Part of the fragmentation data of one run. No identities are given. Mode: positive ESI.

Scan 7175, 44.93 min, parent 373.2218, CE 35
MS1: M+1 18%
Dominant (50-100%)	211.0421
Major (20-50%)	193.0157
Minor (5-20%)	119.0771; 135.0605; 175.1527

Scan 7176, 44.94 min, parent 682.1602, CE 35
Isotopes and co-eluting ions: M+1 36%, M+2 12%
Dominant (50-100%)	395.0321
Major (20-50%)	518.0093
Minor (5-20%)	231.0224; 396.1013; 500.1050
Trace (0-5%)	213.9773; 517.1550

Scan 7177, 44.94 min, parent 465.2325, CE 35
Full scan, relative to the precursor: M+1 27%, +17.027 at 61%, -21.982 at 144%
Dominant (50-100%)	407.2857
Minor (5-20%)	408.3998
Trace (0-5%)	303.0348

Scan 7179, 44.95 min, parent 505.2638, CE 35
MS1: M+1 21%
Dominant (50-100%)	377.1746; 453.0919
Major (20-50%)	488.1515
Minor (5-20%)	162.9081; 211.2520; 213.0081; 233.0801; 235.0259; 271.1428; 309.0137; 321.0700; 344.2793; 345.1536; 374.1053; 383.2041; 464.9218; 471.0915; 474.2175; 475.2634; 489.2250; 497.3730
Trace (0-5%)	372.7726

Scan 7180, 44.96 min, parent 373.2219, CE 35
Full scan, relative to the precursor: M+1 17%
Dominant (50-100%)	211.0473
Major (20-50%)	192.9893
Minor (5-20%)	119.0051; 135.0860; 175.1302

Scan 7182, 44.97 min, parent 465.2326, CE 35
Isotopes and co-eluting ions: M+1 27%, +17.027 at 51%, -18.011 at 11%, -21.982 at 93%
Dominant (50-100%)	407.2268
Minor (5-20%)	303.1725; 408.1801

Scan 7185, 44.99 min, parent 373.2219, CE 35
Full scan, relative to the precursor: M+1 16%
Dominant (50-100%)	212.1620
Major (20-50%)	194.0787; 211.0928
Minor (5-20%)	119.0812; 120.0089; 135.0660; 136.0710; 175.1693; 176.0664; 192.9869; 356.2437

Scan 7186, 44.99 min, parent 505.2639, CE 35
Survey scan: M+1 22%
Dominant (50-100%)	489.1284
Major (20-50%)	471.1795
Minor (5-20%)	330.4000; 345.0771; 375.2718; 415.3536; 443.2609; 445.2028; 448.8901; 454.1297; 461.2043; 463.3263; 499.4294
Trace (0-5%)	327.0709

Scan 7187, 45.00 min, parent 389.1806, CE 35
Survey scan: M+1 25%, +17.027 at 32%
Dominant (50-100%)	345.7266; 371.1999
Major (20-50%)	271.2100; 353.2615
Minor (5-20%)	189.1424; 191.1102; 209.0199; 227.1648; 240.1382; 328.9820; 339.1077; 366.7142; 374.3111; 379.9500
Trace (0-5%)	125.0872; 163.1018; 341.1737; 375.0549

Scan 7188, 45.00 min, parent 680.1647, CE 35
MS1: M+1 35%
Dominant (50-100%)	395.0499
Major (20-50%)	515.9979
Minor (5-20%)	231.1184; 498.0925
Trace (0-5%)	315.9502; 334.0670

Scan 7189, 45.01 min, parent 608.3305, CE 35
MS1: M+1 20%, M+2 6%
Dominant (50-100%)	555.0214
Minor (5-20%)	191.0381; 234.9786; 249.0027; 278.8955; 554.3812; 590.1945
Trace (0-5%)	292.9932; 323.0161; 337.0511; 512.9804; 527.0576

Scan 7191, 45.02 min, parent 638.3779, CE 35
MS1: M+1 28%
Dominant (50-100%)	585.1712
Minor (5-20%)	191.0558; 234.9747; 278.8951; 323.0413; 367.0864; 542.9621; 584.5644

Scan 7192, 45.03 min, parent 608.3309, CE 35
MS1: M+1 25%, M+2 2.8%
Dominant (50-100%)	554.9267
Minor (5-20%)	190.9877; 235.0625; 590.1547
Trace (0-5%)	248.9543; 279.0577; 293.1068; 526.9933

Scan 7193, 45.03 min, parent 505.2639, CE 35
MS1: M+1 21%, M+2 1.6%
Dominant (50-100%)	489.1918
Major (20-50%)	463.2443
Minor (5-20%)	242.7626; 327.2359; 345.2693; 357.2193; 445.0491; 454.1124; 461.1253; 471.2534; 491.7337
Trace (0-5%)	440.2463; 453.1245

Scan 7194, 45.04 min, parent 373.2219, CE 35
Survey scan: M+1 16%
Dominant (50-100%)	212.2031
Major (20-50%)	193.9397; 211.0579
Minor (5-20%)	118.9234; 135.0633; 136.0267; 176.0930; 193.0636; 356.2733
Trace (0-5%)	297.8329

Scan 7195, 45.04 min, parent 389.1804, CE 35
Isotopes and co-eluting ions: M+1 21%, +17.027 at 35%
Dominant (50-100%)	371.1857
Major (20-50%)	271.0925; 345.6833
Minor (5-20%)	226.8160; 257.0299; 285.1228; 287.1570; 321.3628; 338.9920; 353.0407; 366.6880; 379.7938
Trace (0-5%)	279.2080; 303.2091; 362.2853; 374.1045

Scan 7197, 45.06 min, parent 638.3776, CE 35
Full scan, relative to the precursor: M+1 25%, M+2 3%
Dominant (50-100%)	585.0716
Minor (5-20%)	191.0129; 235.0356; 278.9008; 323.0214; 543.1887
Trace (0-5%)	366.9382

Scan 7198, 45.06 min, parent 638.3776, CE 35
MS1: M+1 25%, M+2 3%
Dominant (50-100%)	586.2226
Major (20-50%)	585.4999
Minor (5-20%)	234.9232; 322.9710; 544.0474; 577.2738; 621.3246
Trace (0-5%)	190.8670; 191.9561; 236.0240; 280.0706

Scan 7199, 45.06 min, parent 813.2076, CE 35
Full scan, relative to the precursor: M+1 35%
Dominant (50-100%)	271.0594; 519.0752; 520.1944; 652.0825
Major (20-50%)	272.1239; 651.0660
Trace (0-5%)	434.0853

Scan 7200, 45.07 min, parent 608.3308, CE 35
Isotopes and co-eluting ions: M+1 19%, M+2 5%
Dominant (50-100%)	556.1143
Minor (5-20%)	381.8422; 527.7114; 555.2665; 591.3276
Trace (0-5%)	278.9474; 280.0875

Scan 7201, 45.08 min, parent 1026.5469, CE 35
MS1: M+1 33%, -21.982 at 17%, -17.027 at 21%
Dominant (50-100%)	445.5172; 628.0651; 834.1327; 850.3430; 863.9810; 893.8302; 976.0980
Major (20-50%)	526.1884; 562.3638; 776.0468; 1008.2939

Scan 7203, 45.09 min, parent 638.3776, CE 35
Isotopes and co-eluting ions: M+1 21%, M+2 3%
Dominant (50-100%)	586.1073
Minor (5-20%)	544.1540; 577.2894; 585.3542; 621.3803
Trace (0-5%)	279.1113

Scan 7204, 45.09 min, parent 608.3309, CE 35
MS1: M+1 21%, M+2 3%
Dominant (50-100%)	556.0766
Major (20-50%)	555.3622
Minor (5-20%)	270.9754; 301.2473; 513.9092; 528.1122; 591.3083
Trace (0-5%)	235.0768; 248.9425; 467.9901

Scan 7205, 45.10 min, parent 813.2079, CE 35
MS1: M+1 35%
Dominant (50-100%)	271.0651; 519.1315; 520.1757; 652.1094
Major (20-50%)	272.0806; 651.1432
Minor (5-20%)	434.1448
Trace (0-5%)	566.1572

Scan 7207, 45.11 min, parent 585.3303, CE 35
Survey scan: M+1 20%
Dominant (50-100%)	190.9277; 234.9352; 541.2830; 567.3067
Major (20-50%)	278.9689; 323.1009; 523.2941; 543.1438
Minor (5-20%)	217.1246; 268.0329; 367.0197; 378.3792; 393.3858; 410.8828; 505.2231; 509.2963; 539.1653; 569.3881; 577.1360
Trace (0-5%)	484.6732; 512.8630; 572.2530

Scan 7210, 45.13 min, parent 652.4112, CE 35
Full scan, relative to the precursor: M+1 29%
Dominant (50-100%)	635.1908
Major (20-50%)	561.2587
Minor (5-20%)	634.5369

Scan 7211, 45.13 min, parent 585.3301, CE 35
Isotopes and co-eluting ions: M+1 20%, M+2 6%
Dominant (50-100%)	541.2757
Major (20-50%)	191.0077; 235.0421; 523.2043; 543.0511; 567.3754
Minor (5-20%)	233.1897; 279.1380; 323.1476; 362.9723; 367.0106; 370.2594; 385.1365; 409.2426; 410.9874; 423.0718; 483.3769; 496.9764; 505.2995; 525.3468; 572.0242; 576.0161

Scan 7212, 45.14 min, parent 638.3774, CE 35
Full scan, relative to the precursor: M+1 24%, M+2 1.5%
Dominant (50-100%)	587.1893
Minor (5-20%)	544.1943; 545.0523; 578.3950; 586.3307; 622.2292
Trace (0-5%)	191.1165; 237.0858; 301.0920

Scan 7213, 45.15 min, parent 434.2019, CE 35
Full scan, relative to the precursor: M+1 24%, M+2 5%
Dominant (50-100%)	416.4419
Major (20-50%)	272.1355; 389.9881
Minor (5-20%)	145.1708; 147.1352; 242.2329; 302.2047; 331.2306; 360.2781; 379.8211; 388.3644; 403.1889; 407.3161; 411.0194; 419.1361
Trace (0-5%)	308.0988; 313.2572; 360.9159

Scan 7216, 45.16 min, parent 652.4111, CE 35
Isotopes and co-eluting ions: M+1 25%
Dominant (50-100%)	635.1888
Major (20-50%)	561.1826

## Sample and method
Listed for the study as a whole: Petroselinum crispum, blank sample
MS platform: LTQ-FT (Thermo Fisher Scientific)
Run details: cultivar: Paramount; organism: Petroselinum crispum; tissue: shoot
Project: LC-MS analysis of parsley
Accession: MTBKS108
